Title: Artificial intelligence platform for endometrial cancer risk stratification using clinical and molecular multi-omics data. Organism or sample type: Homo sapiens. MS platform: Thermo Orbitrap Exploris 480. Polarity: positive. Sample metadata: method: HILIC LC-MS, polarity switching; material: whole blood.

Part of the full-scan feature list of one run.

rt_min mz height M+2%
0.77 89.731 1.7e7 -
0.77 744.552 1.4e7 -
0.77 828.551 1.3e7 -
0.77 796.524 1.3e7 -
0.77 831.572 1.2e7 -
0.77 89.843 1.2e7 -
0.77 778.537 1.1e7 -
0.77 87.288 1.0e7 -
0.77 87.401 9.7e6 -
0.77 744.589 9.4e6 -
0.77 820.621 9.4e6 -
0.77 639.447 8.9e6 -
0.77 816.589 8.9e6 -
0.77 90.067 8.5e6 -
0.77 819.609 8.1e6 -
0.77 820.525 6.5e6 -
0.77 86.729 6.4e6 -
0.77 303.309 6.0e6 -
0.79 772.583 1.2e7 -
0.80 274.274 1.3e8 -
0.81 123.055 3.8e7 -
0.85 246.243 2.1e7 -
0.88 100.076 3.0e7 -
0.92 290.269 9.1e7 2
0.93 74.096 1.8e7 -
0.97 302.305 1.1e7 -
0.99 577.482 1.0e7 -
0.99 559.472 8.8e6 -
1.00 274.274 7.2e7 2
1.06 246.243 1.4e7 -
1.07 185.129 3.2e7 -
1.07 262.238 1.1e7 -
1.07 304.300 7.5e6 -
1.09 126.091 9.4e6 -
1.10 74.096 1.7e7 -
1.12 318.300 1.0e7 -
1.16 74.096 1.7e7 -
1.19 153.066 3.8e7 -
1.25 74.096 1.9e7 -
1.26 291.273 7.6e6 -
1.26 854.569 6.2e6 -
1.28 154.050 1.1e7 -
1.29 290.269 4.5e7 -
1.30 792.589 1.2e7 -
1.31 74.096 2.1e7 -
1.37 790.574 8.4e6 -
1.38 818.605 1.1e7 -
1.41 362.151 2.1e8 3
1.41 318.161 1.9e7 2
1.41 111.055 6.8e6 -
1.42 766.574 2.3e7 -
1.44 832.584 3.6e7 -
1.45 834.599 4.7e7 24
1.47 794.605 3.2e7 16
1.47 830.568 1.7e7 -
1.51 262.238 8.2e6 -
1.52 810.599 8.1e7 -
1.52 846.537 6.9e6 -
1.56 89.619 1.2e7 -
1.57 812.610 1.2e7 -
1.58 844.524 1.5e7 -
1.58 828.551 1.5e7 -
1.59 806.569 3.7e8 -
1.59 89.731 7.7e6 -
1.62 86.953 1.1e7 -
1.63 768.590 2.0e7 -
1.66 74.096 2.3e7 -
1.68 86.953 1.6e7 -
1.69 782.569 4.1e8 -
1.69 804.551 2.3e7 -
1.69 87.064 7.8e6 -
1.70 820.525 1.5e7 -
1.73 74.097 2.2e7 -
1.73 111.055 1.5e7 -
1.75 780.552 5.2e7 -
1.78 111.055 1.5e7 -
1.85 784.583 1.9e8 -
1.85 787.603 3.9e7 -
1.85 87.177 6.7e6 -
1.86 822.539 8.2e6 -
1.89 786.599 9.3e7 -
1.90 74.096 2.1e7 -
1.91 230.248 2.4e7 -
1.91 111.055 1.5e7 -
1.91 788.607 1.1e7 6
1.99 84.286 1.3e7 -
2.02 84.286 1.9e7 -
2.02 226.180 1.6e7 -
2.03 762.589 6.9e6 -
2.06 760.578 1.0e8 -
2.06 184.073 1.9e7 -
2.06 84.397 1.1e7 -
2.07 84.286 2.2e7 -
2.08 74.097 2.0e7 -
2.08 171.149 1.3e7 -
2.10 758.568 6.2e8 -
2.10 84.397 1.1e7 -
2.11 756.553 4.3e7 -
2.14 757.557 2.0e7 -
2.14 796.525 1.9e7 22
